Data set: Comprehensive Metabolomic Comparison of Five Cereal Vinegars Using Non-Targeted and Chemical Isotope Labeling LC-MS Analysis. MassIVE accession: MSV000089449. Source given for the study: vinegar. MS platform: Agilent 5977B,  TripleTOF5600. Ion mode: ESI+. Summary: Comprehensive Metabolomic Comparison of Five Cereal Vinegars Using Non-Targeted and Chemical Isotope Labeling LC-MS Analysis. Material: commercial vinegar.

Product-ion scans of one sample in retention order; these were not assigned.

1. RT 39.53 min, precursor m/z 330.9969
Big peaks: 303.1169 313.2620
Mid-size peaks: 80.9731 98.9790

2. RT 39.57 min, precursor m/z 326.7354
Big peaks: 98.9846 152.0567 251.0441
Mid-size peaks: 80.9451 80.9540 151.0466 153.0784
Small peaks: 51.0253 168.0565 174.9966 233.0357 250.9826

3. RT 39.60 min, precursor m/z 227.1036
Big peaks: 154.0634 181.0706 209.0582 210.1068
Mid-size peaks: 55.0568 80.0508 82.0516 90.9774 91.0609 96.0793 98.9631 107.0604 107.0838 113.0763 127.0528 172.0797 172.0954 182.0723 184.1012 184.1107 199.1020 209.1668

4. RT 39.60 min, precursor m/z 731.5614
Big peaks: 254.8279
Mid-size peaks: 196.8601

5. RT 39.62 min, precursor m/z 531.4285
Big peaks: 105.0052 273.1861 291.1930 345.1972
Mid-size peaks: 73.0302 104.9977
Small peaks: 85.1034

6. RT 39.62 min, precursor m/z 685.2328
Big peaks: 281.0538 341.0192 342.0171 356.0763 429.0825 430.0833 430.1051 685.2238
Mid-size peaks: 73.0508 147.0617 207.0347 208.0326 221.0884 222.0928 266.9964 282.0461 324.9823 325.9839 355.0740 401.9997 415.0296 429.1025

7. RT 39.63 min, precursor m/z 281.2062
Big peaks: 151.0290
Mid-size peaks: 135.0606 149.0275 150.0232
Small peaks: 121.0334 150.0347 248.9925

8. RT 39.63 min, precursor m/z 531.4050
Big peaks: 105.0007 291.2109 345.2137
Mid-size peaks: 98.9180 115.0199 119.0973 123.0125 345.2043 471.3189
Small peaks: 55.0552 73.0321 77.0068 345.2339

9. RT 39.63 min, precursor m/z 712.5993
Big peaks: 712.6071
Mid-size peaks: 676.6415 694.6059
Small peaks: 80.9529

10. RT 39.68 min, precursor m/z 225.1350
Big peaks: 124.0921 125.0680 167.0763 179.1193 182.0836 192.9955
Mid-size peaks: 84.0411 91.0560 96.9416 97.9397 105.0373 107.0662 122.0639 134.0948 140.1065 148.1131 156.0751 166.0679 181.0785 193.0009 196.1083 209.0320

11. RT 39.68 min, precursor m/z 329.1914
Big peaks: 98.9848
Mid-size peaks: 80.9748 174.9918 329.1936
Small peaks: 138.9970 176.9932 229.1012

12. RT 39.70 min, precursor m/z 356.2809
Big peaks: 338.3439
Mid-size peaks: 69.0757 230.0420 268.0031 283.1631 338.2285
Small peaks: 73.0301 251.9626

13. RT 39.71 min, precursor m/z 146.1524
Big peaks: 59.9334
Mid-size peaks: 55.0612 57.9375 59.9498 60.9387 74.1003 82.0657 86.9418 87.0465 89.0420 100.9589
Small peaks: 91.0589

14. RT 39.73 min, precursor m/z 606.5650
Big peaks: 254.8240 256.8216 372.7298 473.1255
Mid-size peaks: 80.9484 174.0152 198.8593 258.8107 281.2456 314.7648 372.7513
Small peaks: 138.9065 196.8696

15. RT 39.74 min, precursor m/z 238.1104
Big peaks: 238.1114
Mid-size peaks: 65.0410 92.0493 135.0431 194.0685 222.0823
Small peaks: 96.0447 105.0417 117.0492 119.0594 133.0644 147.0674 192.0680 193.0629 205.0662 221.0800

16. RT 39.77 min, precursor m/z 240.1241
Big peaks: 80.0515 107.0567 133.0661
Mid-size peaks: 115.0394 134.0700 213.0803
Small peaks: 56.0515 109.0504

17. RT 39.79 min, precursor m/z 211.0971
Big peaks: 211.0953
Mid-size peaks: 140.0468 183.0781 184.0911 194.0700
Small peaks: 55.0203 65.0411 78.0355 140.0598 165.0441 167.0609 182.0754 193.0668 195.0731

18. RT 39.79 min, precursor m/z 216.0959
Big peaks: 198.1135
Mid-size peaks: 70.0682 71.0517 84.0806 86.1001 126.0961
Small peaks: 55.0569 173.0780

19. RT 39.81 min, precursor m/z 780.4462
Big peaks: 432.6884 488.6525 606.5596 664.5187
Mid-size peaks: 80.9495 198.8700 254.8189 256.8219 258.8268 314.7845 370.7431 372.7335 428.6975 430.6955 490.6586 546.6158 580.3909 604.5558 662.5109
Small peaks: 312.7813 548.6287 606.5892

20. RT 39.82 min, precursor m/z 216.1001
Big peaks: 198.1138
Mid-size peaks: 70.0665 71.0489 81.0366 86.0993 126.0887 145.0591 157.0182 170.1147
Small peaks: 57.0715 72.0829 111.0454

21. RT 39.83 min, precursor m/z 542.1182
Big peaks: 283.0400

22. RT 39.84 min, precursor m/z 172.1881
Big peaks: 57.9357 157.0858
Mid-size peaks: 98.0586 98.9621 115.0569 143.0654 156.0875
Small peaks: 55.0575 70.0675

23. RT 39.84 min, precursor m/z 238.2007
Big peaks: 119.0639 222.0936
Mid-size peaks: 92.0493 192.0612 211.1011 221.0853

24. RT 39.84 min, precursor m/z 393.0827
Big peaks: 82.9438 150.0293 393.0816
Mid-size peaks: 198.8621

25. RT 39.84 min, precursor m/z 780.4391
Big peaks: 430.7037 780.4385
Mid-size peaks: 254.8237 256.8092 258.8177 372.7484 432.6776 546.6044 546.6271 604.5574 664.5184 664.5530
Small peaks: 196.8665 256.8270 486.6731 548.6235

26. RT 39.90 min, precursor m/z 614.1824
Big peaks: 357.0659 402.9904 614.1832
Mid-size peaks: 73.0493 221.0852 223.0906 283.0444 357.0820 359.0691
Small peaks: 268.9883 355.0793

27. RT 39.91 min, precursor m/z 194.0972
Big peaks: 77.0386 107.0486 135.0421
Mid-size peaks: 79.0559
Small peaks: 51.0261 53.0405 58.0715 91.0512 151.0504 152.0651

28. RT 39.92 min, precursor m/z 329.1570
Big peaks: 80.9754 98.9854
Mid-size peaks: 111.0810 174.9901 222.0822

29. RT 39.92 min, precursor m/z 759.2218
Big peaks: 759.2235
Mid-size peaks: 147.0683 207.0374 281.0526 281.0644 282.0531 341.0188 342.0205 355.0736 416.0437 430.0985 503.0846 504.1107
Small peaks: 504.1297

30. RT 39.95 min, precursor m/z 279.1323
Big peaks: 149.0222
Mid-size peaks: 121.0274 201.0452
Small peaks: 65.0404 93.0333 171.0349 173.0548

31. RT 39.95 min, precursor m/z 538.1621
Big peaks: 281.0481 283.0447 328.9550
Mid-size peaks: 73.0465 147.0626 207.0327 209.0221 221.0837 223.0614 267.0057 267.0209 282.0452 326.9709 328.9713 341.0171 343.0098 416.0511 417.0316 505.0891 505.1158 521.1319 538.1580

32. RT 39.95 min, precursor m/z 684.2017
Big peaks: 341.0156 429.0882 684.1971
Mid-size peaks: 207.0338 221.0899 266.9997 281.0547 355.0692
Small peaks: 73.0490 147.0689 295.1111 324.9885 400.9868 489.0770

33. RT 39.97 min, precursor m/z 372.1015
Big peaks: 268.0001 355.1251
Mid-size peaks: 73.0486 74.0511 249.9900 265.0131 267.0049 356.0698
Small peaks: 282.0473

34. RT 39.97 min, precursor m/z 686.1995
Big peaks: 431.0920 686.1978
Mid-size peaks: 266.9973 341.0108 342.0190 343.0168 429.0899 430.0895
Small peaks: 147.0650 207.0303 209.0298 221.0766 221.0939 223.0719 341.0305 355.0720 357.0644 357.0845 402.9885 429.0688 429.1080 431.1211

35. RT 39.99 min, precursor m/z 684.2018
Big peaks: 341.0179 429.0885 684.1996
Mid-size peaks: 207.0308 221.0826 281.0533 355.0660
Small peaks: 73.0481 147.0674 265.0279 267.0121 295.0952 324.9832 359.0278 400.9604 400.9851 400.9992 474.9932

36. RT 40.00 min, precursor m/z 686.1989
Big peaks: 429.0811 431.0835 686.1910
Mid-size peaks: 73.0476 147.0633 207.0329 221.0797 222.0886 268.9900 341.0092 341.0300 342.0205 343.0055 343.0263 356.0674 357.0779 402.9819 430.0561 430.0850
Small peaks: 208.0458 266.9885 684.2264

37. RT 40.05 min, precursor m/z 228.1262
Big peaks: 59.9330 100.9567
Mid-size peaks: 60.9409 84.9610 95.0883 101.9660 108.0682 116.9494 128.9641 141.9861 145.9561 211.0959
Small peaks: 56.9691 60.9476 67.0582 81.0729 86.9397 98.9633 109.0997 116.9636 132.0845 158.8972

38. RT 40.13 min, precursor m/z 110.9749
Big peaks: 57.9366 98.9580
Mid-size peaks: 56.9666 83.9390 97.9536
Small peaks: 67.9370 68.9629 69.9932

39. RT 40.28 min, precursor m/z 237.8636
Big peaks: 84.9613
Mid-size peaks: 56.9701 76.9274 127.8940 166.9005 184.8372 191.8569 219.8920
Small peaks: 65.0440 201.8766

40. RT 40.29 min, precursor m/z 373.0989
Big peaks: 252.9651 268.9981 357.0660
Mid-size peaks: 73.0477 74.0467 248.9801 250.9697 250.9886 251.9730 266.9982 267.0167 283.0506 355.0810
Small peaks: 75.0453 115.0016 215.9182 283.0661

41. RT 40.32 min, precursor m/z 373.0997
Big peaks: 73.0497 208.9926 252.9681 267.0002 269.0060 357.0704
Mid-size peaks: 74.0477 207.0413 250.9589 250.9835 251.9727 268.9848 268.9914 283.0462 287.0126 357.0549
Small peaks: 75.0473 147.0673 249.0009 268.0054

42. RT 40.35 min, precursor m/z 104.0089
Big peaks: 62.9835
Mid-size peaks: 58.0646 60.9868

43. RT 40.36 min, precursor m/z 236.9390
Big peaks: 84.9572 132.9010 149.9024
Mid-size peaks: 55.9356 71.9326 133.9155 150.9124 160.9102 165.8918 165.9022 167.9119 177.9031
Small peaks: 55.9459 56.9654 98.9756 133.9057 165.9105 195.9156

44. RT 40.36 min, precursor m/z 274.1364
Big peaks: 201.0437
Mid-size peaks: 77.0407 84.9628 134.8910 141.8651 170.8702 274.1347
Small peaks: 56.9649 173.0528 206.8210

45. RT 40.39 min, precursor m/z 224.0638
Big peaks: 192.0015 208.0348
Mid-size peaks: 96.9363 112.9332 120.0006 137.9640 163.9755
Small peaks: 51.9423 73.0489 75.0261 83.9263 108.9631 124.9593 134.0071 134.0226 138.9738 147.9046 164.9879 182.9149 182.9617 190.0287 191.0036

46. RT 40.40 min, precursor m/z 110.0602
Big peaks: 55.9360 81.9379
Mid-size peaks: 67.9333 110.0580
Small peaks: 51.9430 66.0368 80.0511

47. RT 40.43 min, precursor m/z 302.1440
Big peaks: 141.8584 170.8660
Mid-size peaks: 84.9615 191.9529 217.0553
Small peaks: 72.9368 126.8763

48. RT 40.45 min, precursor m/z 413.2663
Big peaks: 413.2607
Mid-size peaks: 301.1437
Small peaks: 170.9983 172.8599

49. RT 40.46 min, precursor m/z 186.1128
Big peaks: 56.9448 84.9613 97.9695
Mid-size peaks: 55.9371 56.0499 58.9476 71.9532 72.9364 100.9345 100.9678 114.0494 126.0938 140.1451
Small peaks: 85.0273 141.9603

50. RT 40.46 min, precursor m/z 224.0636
Big peaks: 192.0025 208.0335
Mid-size peaks: 67.9337 84.9618 96.9373 108.0402 137.9630 141.9356 163.9727 207.0287
Small peaks: 51.9444 55.9380 56.9649 74.0502 75.0227 84.9336 92.9676 119.0010 119.9991 122.0126 164.9835 190.9959

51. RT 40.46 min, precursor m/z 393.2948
Big peaks: 393.2985
Mid-size peaks: 149.0265 258.8318
Small peaks: 150.0225 264.8167 302.8255

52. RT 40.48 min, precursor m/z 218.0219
Big peaks: 200.1273
Mid-size peaks: 55.9379 70.0633 72.9389 84.0800 128.1037 156.1023
Small peaks: 72.0838 83.0484 100.9337 126.0818 126.0913 158.9747 162.0949 182.1189

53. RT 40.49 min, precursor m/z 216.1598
Big peaks: 92.9046 126.0902 198.1110
Mid-size peaks: 55.9367 56.9461 70.0680 71.0499 72.9385 74.9322 81.0325 84.9627 90.9073 128.0712 128.1095 133.9236 180.1027 198.1001
Small peaks: 84.0792 121.0634 156.9561 183.8465

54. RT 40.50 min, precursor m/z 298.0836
Big peaks: 249.9936 266.0162 282.0537
Mid-size peaks: 169.9691 171.8556 191.9921 205.0226 206.0221 208.0366 238.8297 248.9954 249.9744
Small peaks: 55.9386 73.0464 84.9657

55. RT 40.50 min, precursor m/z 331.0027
Big peaks: 98.9850 313.0331
Mid-size peaks: 55.9400 84.9614 156.8862 201.8704 271.8171
Small peaks: 112.9195 143.8572 183.0408 195.0208 201.8594 230.8990

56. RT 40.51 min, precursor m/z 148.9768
Big peaks: 65.0406 71.9302 72.9390
Mid-size peaks: 55.9364 89.9400 90.9043 93.0329 121.0303
Small peaks: 59.0495 80.0429 107.9062 133.0131

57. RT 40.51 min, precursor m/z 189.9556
Big peaks: 72.9394 90.9072
Mid-size peaks: 60.9901 107.9031 130.9282
Small peaks: 117.9279

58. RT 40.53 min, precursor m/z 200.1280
Big peaks: 55.9374 72.9384
Mid-size peaks: 71.9307 84.0806 96.9618 98.9487 113.9694 117.9357 126.0934 128.9515 154.0831 158.9609
Small peaks: 56.9448 56.9685 89.9418 112.9599 154.1436 182.1246

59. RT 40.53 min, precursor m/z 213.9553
Big peaks: 55.9365 72.9361 84.9612 90.9020 131.9307
Mid-size peaks: 53.0401 67.0517 126.9494
Small peaks: 56.9415

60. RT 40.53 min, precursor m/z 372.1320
Big peaks: 73.0498 251.9692 268.0012 356.0706
Mid-size peaks: 248.9855 249.9951 250.9651 266.0206 266.9833 267.0002 282.0577
Small peaks: 74.0498 101.0586 129.0538 133.0148 192.0016 249.9674 267.0128 282.0388

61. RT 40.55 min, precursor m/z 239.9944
Big peaks: 55.9363 56.9678 70.9593 72.9392 82.9567 84.9594 120.9484 124.9660 134.8924 136.9052 152.9683 157.8913 166.9452 180.9568 180.9697
Mid-size peaks: 68.9429 80.0474 96.9394 126.9486 170.8728 170.9790 190.9975

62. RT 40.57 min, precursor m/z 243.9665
Big peaks: 55.9378 72.9388 126.9477 167.9489
Mid-size peaks: 70.9586 71.9577 74.9304 84.9593 98.9498 100.9324 105.9332 123.8896 138.9679 140.9836 152.9622 154.9796 162.8297 168.9572 170.0916 178.0858 199.0084 226.1491

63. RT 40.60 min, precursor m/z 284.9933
Big peaks: 55.9361 72.9372 167.9495 243.9690
Mid-size peaks: 56.9460 73.9442 100.9305 113.9590 126.9529 133.9010 150.0692 156.9572 162.8299 168.9627 169.9644 172.9542 192.9994 197.7970 197.9697 207.8370 220.8769 249.1852
